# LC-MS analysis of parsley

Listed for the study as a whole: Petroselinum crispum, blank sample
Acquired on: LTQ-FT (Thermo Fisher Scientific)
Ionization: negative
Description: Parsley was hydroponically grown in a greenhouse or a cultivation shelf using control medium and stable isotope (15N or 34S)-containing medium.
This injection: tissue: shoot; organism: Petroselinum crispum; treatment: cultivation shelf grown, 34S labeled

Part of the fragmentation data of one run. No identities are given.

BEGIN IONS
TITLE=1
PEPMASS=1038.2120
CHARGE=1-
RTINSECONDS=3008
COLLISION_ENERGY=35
311.1549 42
317.2324 21
343.1502 25
428.9405 24
473.1707 944
474.2650 999
475.2477 615
476.3395 252
491.5736 28
518.2680 23
519.2737 38
667.2177 22
677.4166 30
849.7825 34
861.8108 36
948.8794 38
950.1727 53
992.5359 88
993.6710 94
1001.6981 28
1002.4879 23
END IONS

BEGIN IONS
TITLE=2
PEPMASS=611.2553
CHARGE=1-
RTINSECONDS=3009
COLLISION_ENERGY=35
467.3315 999
509.3661 526
549.3303 105
END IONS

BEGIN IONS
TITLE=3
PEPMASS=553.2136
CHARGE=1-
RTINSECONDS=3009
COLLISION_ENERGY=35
200.7939 37
258.9948 84
331.0449 27
343.3041 33
431.2571 74
447.3719 29
493.4400 23
495.4267 41
509.3307 999
534.3954 87
END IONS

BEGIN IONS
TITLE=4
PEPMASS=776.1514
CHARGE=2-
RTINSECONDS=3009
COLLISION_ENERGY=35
269.1826 70
349.3143 61
389.2227 38
427.0618 49
429.9960 60
446.8583 56
506.3527 88
587.3423 136
600.3332 68
605.2772 397
612.8604 72
614.3458 74
615.3899 92
633.3152 999
642.1988 95
643.2799 58
658.2913 110
675.1402 168
687.5345 52
700.2559 51
704.7468 59
715.2807 61
717.4371 71
732.1404 114
732.7484 133
757.6813 87
758.3907 197
759.5427 40
END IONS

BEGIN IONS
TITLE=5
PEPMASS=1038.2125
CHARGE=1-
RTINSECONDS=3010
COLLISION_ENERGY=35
413.3570 23
434.1954 29
457.4782 30
473.3338 999
474.2661 668
475.2740 537
476.2826 355
519.9755 25
545.4860 34
564.4659 61
599.3478 29
604.4537 44
700.7463 44
794.5072 37
842.3854 31
860.1184 25
874.6025 114
876.4734 24
906.9608 28
922.7061 37
946.8651 40
949.7483 101
951.5182 24
993.0562 83
993.9236 190
1002.7711 44
1019.4082 53
1020.5989 79
END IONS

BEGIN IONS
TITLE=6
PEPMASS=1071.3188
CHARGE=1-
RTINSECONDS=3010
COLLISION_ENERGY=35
449.5281 149
473.2830 122
509.6886 784
546.4352 516
553.2123 281
625.2867 68
630.6097 251
773.5701 55
785.3505 127
811.7452 142
823.5353 287
857.3672 145
909.2119 282
949.3666 257
981.2928 34
985.3616 135
1027.4246 999
1049.2590 356
1053.3901 137
END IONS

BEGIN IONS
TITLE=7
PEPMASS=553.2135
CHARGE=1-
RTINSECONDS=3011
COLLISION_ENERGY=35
175.1602 44
201.0269 83
269.1979 26
343.0713 68
373.1282 52
377.6590 29
421.0944 22
465.0499 24
470.5540 23
477.5016 25
478.5196 20
509.3760 999
535.6537 22
END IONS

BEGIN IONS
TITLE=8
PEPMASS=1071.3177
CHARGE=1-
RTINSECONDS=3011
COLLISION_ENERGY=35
473.2410 146
571.5964 266
583.1801 675
663.1767 156
867.2610 376
895.8843 275
904.8033 89
1041.6924 999
1052.9445 376
END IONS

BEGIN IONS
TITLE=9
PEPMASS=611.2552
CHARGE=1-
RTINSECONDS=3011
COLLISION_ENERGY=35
467.3090 999
468.3117 246
509.3151 494
510.3152 137
549.3309 98
550.3290 38
END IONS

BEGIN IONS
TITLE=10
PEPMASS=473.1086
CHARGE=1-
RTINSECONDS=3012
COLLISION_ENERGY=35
268.0899 370
269.0565 999
270.0822 191
311.1492 80
413.2290 24
END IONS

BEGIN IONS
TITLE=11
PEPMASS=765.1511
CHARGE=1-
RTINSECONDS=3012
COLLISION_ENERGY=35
617.2783 26
618.3326 127
636.2225 37
677.1548 75
678.2441 999
722.0374 48
END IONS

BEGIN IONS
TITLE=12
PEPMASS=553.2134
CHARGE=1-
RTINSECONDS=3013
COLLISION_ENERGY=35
201.0359 22
509.2830 999
END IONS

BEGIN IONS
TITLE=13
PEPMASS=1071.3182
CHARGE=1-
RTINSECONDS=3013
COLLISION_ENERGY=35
459.1721 567
557.4357 199
602.1678 221
750.5585 352
759.4177 694
767.3213 863
882.7350 320
895.4580 170
909.6688 287
933.3945 615
985.3600 364
997.5415 258
1027.4114 999
1039.7993 258
1049.2666 155
END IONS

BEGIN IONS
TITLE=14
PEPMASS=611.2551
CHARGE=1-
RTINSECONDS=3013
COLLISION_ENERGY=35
467.3008 999
468.3828 241
509.3354 513
510.3598 170
549.3261 119
550.3414 36
END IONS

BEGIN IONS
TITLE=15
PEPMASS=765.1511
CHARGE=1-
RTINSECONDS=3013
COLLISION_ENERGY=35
618.2844 102
636.3221 29
677.2809 235
678.1678 999
721.2619 27
721.9728 93
END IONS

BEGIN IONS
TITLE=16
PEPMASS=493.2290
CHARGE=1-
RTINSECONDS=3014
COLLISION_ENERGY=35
447.2731 999
END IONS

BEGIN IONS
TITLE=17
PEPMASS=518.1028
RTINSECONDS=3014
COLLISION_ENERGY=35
250.1244 117
256.0297 78
269.3054 305
270.2405 999
271.2946 312
285.1908 95
295.3629 145
299.1381 332
311.1125 97
315.2974 365
337.3686 235
342.2103 70
372.3867 418
395.4114 199
413.3987 104
431.3879 139
441.2417 135
454.4579 153
456.1674 407
464.3558 66
472.0742 101
473.3474 134
474.3914 457
482.2923 72
487.4142 99
490.0629 251
500.3322 336
504.1923 71
END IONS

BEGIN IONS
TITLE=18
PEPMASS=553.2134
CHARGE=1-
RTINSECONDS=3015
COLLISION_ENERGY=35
202.0380 33
253.2748 42
269.1814 36
343.1193 40
344.2994 59
359.4209 83
373.2383 39
374.2125 59
378.4218 59
391.4120 58
392.3972 64
422.3388 364
450.3085 88
453.1320 237
470.1862 126
478.4479 245
479.8608 66
491.3679 152
492.5710 52
494.4016 229
499.2932 170
510.4738 739
522.1876 999
524.2510 75
536.1974 184
536.7989 295
END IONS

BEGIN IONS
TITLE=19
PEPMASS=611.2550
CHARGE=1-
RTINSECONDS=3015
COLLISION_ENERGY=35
467.3320 999
468.2699 250
509.2967 501
510.3077 145
549.3168 103
550.3301 38
END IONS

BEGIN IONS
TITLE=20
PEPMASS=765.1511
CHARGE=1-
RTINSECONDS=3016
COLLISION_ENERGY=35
617.4097 43
618.1769 128
636.3403 46
677.2006 231
678.1547 999
721.3317 74
722.0129 106
END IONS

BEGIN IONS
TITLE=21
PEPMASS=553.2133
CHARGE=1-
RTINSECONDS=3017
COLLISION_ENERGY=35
200.9907 147
217.8144 101
344.3350 281
377.0989 51
378.0361 115
400.2385 94
417.2491 139
422.3165 88
431.4877 53
449.4013 256
460.3712 65
462.4056 41
478.3874 200
492.3746 124
493.3559 56
494.5634 104
495.8287 142
508.9646 321
510.2657 999
510.9353 70
522.2410 905
536.0120 750
END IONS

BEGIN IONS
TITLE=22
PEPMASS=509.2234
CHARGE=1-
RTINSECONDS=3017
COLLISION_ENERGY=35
156.9012 60
175.0550 126
211.2250 35
241.2105 214
267.2748 35
291.1593 395
329.2559 305
347.1170 28
387.1352 86
405.2987 964
423.3543 251
447.4096 28
449.2789 999
463.4094 45
465.3692 260
467.2868 868
472.9359 46
490.7751 92
491.4550 319
END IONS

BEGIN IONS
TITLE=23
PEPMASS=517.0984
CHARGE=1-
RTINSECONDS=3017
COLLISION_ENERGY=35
225.1451 179
243.0109 142
269.2274 408
270.2564 312
278.2478 129
314.1329 215
314.9088 803
337.3607 132
356.1113 999
385.4017 189
400.0614 132
403.4511 145
410.2508 228
414.4302 820
419.3120 284
431.2668 168
454.5396 483
456.1621 227
471.2612 161
473.1697 263
474.2770 634
486.2192 181
489.1785 378
491.2992 474
499.5762 264
500.2847 98
503.2808 405
504.3893 120
END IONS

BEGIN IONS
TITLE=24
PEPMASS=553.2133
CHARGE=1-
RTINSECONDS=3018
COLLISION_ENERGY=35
194.0938 51
301.2997 22
359.2354 60
370.1246 34
374.2896 66
397.4112 277
399.1004 186
403.1494 53
431.2021 109
468.6605 49
481.1562 42
492.3051 170
494.3836 71
508.4468 96
510.3643 999
518.4137 120
522.3872 48
524.6230 87
536.3103 158
END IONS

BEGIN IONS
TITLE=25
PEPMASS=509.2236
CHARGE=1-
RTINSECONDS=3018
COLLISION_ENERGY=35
156.8976 51
160.9051 33
175.0777 140
193.1074 35
223.2541 75
241.2034 125
255.1692 38
267.2207 32
273.0972 31
291.1754 428
311.2259 33
329.2716 497
387.2877 98
403.2581 44
405.3417 885
423.3179 119
431.3307 37
446.2897 43
447.2213 40
448.7282 40
449.3753 878
463.4102 53
464.7162 60
465.4299 180
467.3137 999
473.4191 29
490.1644 60
491.2458 295
END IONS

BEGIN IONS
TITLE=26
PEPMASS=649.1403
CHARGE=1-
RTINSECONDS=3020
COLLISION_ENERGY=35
267.9706 92
455.2372 170
467.4315 352
469.2764 120
472.4570 193
473.2795 768
487.5493 471
491.1693 114
496.2265 104
497.6040 112
503.1957 203
505.4581 223
515.3234 483
523.4525 232
568.4336 330
575.3232 290
585.5834 121
586.8773 121
587.6485 144
588.3456 785
589.2488 999
604.3000 113
605.2990 159
606.2929 187
607.2236 464
613.5742 83
630.3104 943
631.1424 372
END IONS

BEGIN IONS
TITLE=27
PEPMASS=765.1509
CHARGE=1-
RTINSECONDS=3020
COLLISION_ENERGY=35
575.3018 20
617.2742 134
635.2277 54
677.1318 999
720.9630 41
END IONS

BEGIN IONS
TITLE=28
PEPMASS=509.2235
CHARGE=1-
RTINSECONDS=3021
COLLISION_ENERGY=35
161.1214 37
175.0133 115
223.2538 114
239.1638 27
241.1656 79
255.1514 29
285.2029 28
291.2643 314
329.2780 394
331.2323 50
347.2222 28
361.3245 30
387.3794 56
403.1143 25
405.2463 640
423.4244 100
446.7225 58
447.4576 37
449.3559 810
463.3997 30
465.4027 122
466.8001 73
467.4639 999
472.1601 28
491.3801 261
END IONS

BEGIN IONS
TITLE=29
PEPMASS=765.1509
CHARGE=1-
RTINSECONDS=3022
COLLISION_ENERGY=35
575.3484 27
617.2040 134
635.3200 47
677.1155 999
720.9847 53
END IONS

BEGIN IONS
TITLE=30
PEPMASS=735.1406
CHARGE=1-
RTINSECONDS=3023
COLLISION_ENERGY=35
493.7880 29
535.3190 23
557.3586 20
559.4421 61
563.5054 28
611.3621 37
612.5303 51
613.4448 34
647.1976 999
649.2767 28
656.4909 21
672.8362 34
690.6640 242
691.3010 391
704.2452 37
716.3482 62
717.4230 45
END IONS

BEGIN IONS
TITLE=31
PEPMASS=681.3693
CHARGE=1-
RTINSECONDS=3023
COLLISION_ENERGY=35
343.2300 103
373.2869 72
386.9855 23
504.4438 31
505.5081 396
563.4834 60
601.4459 99
618.5046 36
620.4619 22
621.3846 97
637.2447 197
644.5336 22
645.6722 43
651.4744 164
662.5435 169
663.4477 999
END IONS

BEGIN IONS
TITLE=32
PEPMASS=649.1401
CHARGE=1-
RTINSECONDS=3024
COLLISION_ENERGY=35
295.0984 134
397.3498 74
441.3903 114
454.5424 72
461.1106 75
463.4785 138
472.3141 283
473.4246 790
487.3160 93
505.2242 99
529.1781 113
532.7563 69
568.3896 171
575.0248 68
586.4421 82
587.4312 441
588.2708 513
589.1721 573
595.4080 76
602.9406 106
604.6849 174
605.5104 249
606.4570 157
607.2029 391
612.1832 112
613.4206 342
630.5765 752
631.4366 999
END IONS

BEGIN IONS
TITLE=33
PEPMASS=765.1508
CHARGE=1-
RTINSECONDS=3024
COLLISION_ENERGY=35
575.2040 34
617.2217 112
635.2675 61
677.1251 999
721.1345 55
END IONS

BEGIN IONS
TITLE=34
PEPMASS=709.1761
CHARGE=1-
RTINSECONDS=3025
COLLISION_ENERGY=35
545.2377 999
563.2363 120
END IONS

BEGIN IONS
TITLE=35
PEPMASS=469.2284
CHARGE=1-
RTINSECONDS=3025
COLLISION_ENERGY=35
423.2877 999
451.3249 29
END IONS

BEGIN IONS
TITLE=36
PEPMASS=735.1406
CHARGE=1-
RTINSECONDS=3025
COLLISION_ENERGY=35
542.0411 26
547.1265 25
558.2902 21
563.3259 21
569.2873 25
603.3902 26
612.8878 22
647.2876 999
649.3514 40
673.3165 59
690.6237 149
691.3533 422
704.3460 54
716.4074 51
717.3614 62
END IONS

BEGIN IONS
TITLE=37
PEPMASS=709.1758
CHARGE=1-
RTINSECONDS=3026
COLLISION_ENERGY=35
269.1538 21
545.2315 999
563.3108 130
END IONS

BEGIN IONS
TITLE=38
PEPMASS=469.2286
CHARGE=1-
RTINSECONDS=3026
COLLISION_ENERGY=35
423.3446 999
END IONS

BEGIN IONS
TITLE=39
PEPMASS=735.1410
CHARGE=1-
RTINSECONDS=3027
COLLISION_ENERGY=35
476.4618 27
547.3165 56
558.3620 40
559.2425 63
563.2785 28
611.4720 23
612.4331 38
613.7255 26
615.3919 23
619.1285 23
644.0334 23
645.4286 41
646.7041 24
647.3181 999
648.9889 38
656.6238 20
673.4194 116
685.4786 21
688.7778 21
690.4973 250
691.3594 805
704.4847 30
705.4556 41
716.4492 49
717.1754 150
END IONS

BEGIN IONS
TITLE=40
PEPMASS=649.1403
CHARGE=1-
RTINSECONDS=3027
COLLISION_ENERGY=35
315.1199 144
332.9502 172
417.4639 123
429.4519 208
431.9848 165
470.9954 184
473.2052 300
474.3691 824
475.4783 822
487.7482 124
499.1415 238
501.5682 128
506.6606 259
517.3077 148
521.5982 162
547.0793 163
560.2835 150
570.4935 206
572.3384 375
576.3208 212
589.6725 210
590.6946 822
606.8453 256
614.2390 286
632.4719 999
633.4576 413
636.5770 151
637.2993 121
END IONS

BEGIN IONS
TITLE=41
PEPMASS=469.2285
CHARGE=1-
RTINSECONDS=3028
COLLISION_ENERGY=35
423.2894 999
END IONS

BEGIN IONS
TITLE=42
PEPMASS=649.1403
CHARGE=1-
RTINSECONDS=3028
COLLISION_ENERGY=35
350.3562 94
367.2700 106
397.1795 54
417.3030 65
471.9172 92
473.5289 781
474.5006 95
480.3242 157
481.3503 56
487.5175 209
488.5547 55
491.4717 101
509.2133 62
559.3780 61
564.3774 70
568.5492 89
569.3549 102
576.0681 109
587.9342 128
603.4711 57
606.4576 145
607.7073 265
613.3178 64
614.3286 75
616.5458 80
617.1822 150
631.3946 999
632.3234 397
END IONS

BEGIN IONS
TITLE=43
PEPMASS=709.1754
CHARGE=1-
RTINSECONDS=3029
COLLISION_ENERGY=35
269.2094 23
545.2363 999
563.2814 125
END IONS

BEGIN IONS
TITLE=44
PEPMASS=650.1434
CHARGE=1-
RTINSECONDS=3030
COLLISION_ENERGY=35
190.9843 61
314.0839 50
463.0804 72
465.2359 53
469.3903 112
472.1965 258
473.3433 874
474.3162 156
505.4216 157
524.4841 126
533.5757 113
547.3737 99
570.5351 81
576.2496 80
578.3639 73
587.5018 337
589.3344 163
590.2981 166
605.2113 193
606.0860 394
613.5108 248
614.3834 151
615.4377 108
616.4360 85
617.3898 140
618.3575 58
631.3777 999
632.4142 566
END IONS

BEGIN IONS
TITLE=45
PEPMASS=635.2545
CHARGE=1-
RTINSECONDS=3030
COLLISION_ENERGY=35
284.1788 73
299.0884 294
341.0866 21
473.1765 25
491.3624 999
533.2805 514
573.2899 112
575.2783 95
593.2574 79
616.4169 44
617.4255 33
END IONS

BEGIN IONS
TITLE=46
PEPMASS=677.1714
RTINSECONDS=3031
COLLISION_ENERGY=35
299.1153 54
575.3587 70
600.4148 162
601.3844 24
617.3090 218
633.2299 999
635.3379 173
643.6619 51
644.3023 345
645.3954 137
659.4053 41
END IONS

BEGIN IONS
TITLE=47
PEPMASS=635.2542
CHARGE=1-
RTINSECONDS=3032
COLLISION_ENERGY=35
284.0781 39
299.0920 175
491.3103 999
533.2979 559
573.3149 114
575.2982 77
593.3061 56
617.3500 36
END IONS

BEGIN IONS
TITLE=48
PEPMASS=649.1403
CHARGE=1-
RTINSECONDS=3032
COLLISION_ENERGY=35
312.3160 96
329.2865 110
347.2411 108
374.1415 52
389.2818 54
473.4102 999
474.4855 212
485.3759 116
487.2600 132
500.3861 101
505.7963 82
515.2167 261
517.1319 79
518.6010 94
569.7551 245
575.7155 170
576.4197 100
587.9140 128
590.3848 116
605.3246 219
606.6848 197
609.4418 51
613.6661 241
614.4532 308
617.3073 161
619.3693 96
631.4169 854
632.3914 703
END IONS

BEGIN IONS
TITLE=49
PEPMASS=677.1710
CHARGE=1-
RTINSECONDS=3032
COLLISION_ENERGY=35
299.2152 39
575.2272 40
600.3946 122
601.3480 21
617.3431 199
632.2718 26
633.2679 999
635.2549 145
643.6904 38
644.3469 248
645.3821 111
659.2911 35
END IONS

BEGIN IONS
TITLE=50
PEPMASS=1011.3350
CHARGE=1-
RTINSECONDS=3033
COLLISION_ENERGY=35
359.2391 53
431.1983 33
473.4879 60
493.3029 999
494.2321 142
495.3472 52
515.5468 48
516.4009 145
517.3384 205
577.3695 111
591.1768 61
605.2329 106
623.4830 52
657.2039 50
693.2670 368
823.1409 41
832.8031 38
835.4067 264
867.5538 46
877.2953 62
907.5625 36
925.0729 84
966.3527 575
967.4307 305
975.2705 49
979.5474 50
992.5276 71
993.2563 34
END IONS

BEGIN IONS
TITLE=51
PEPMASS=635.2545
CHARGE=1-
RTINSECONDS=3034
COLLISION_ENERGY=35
284.1557 22
299.1907 115
491.2898 999
533.3395 559
573.3784 97
575.3498 44
593.3287 47
617.4659 27
END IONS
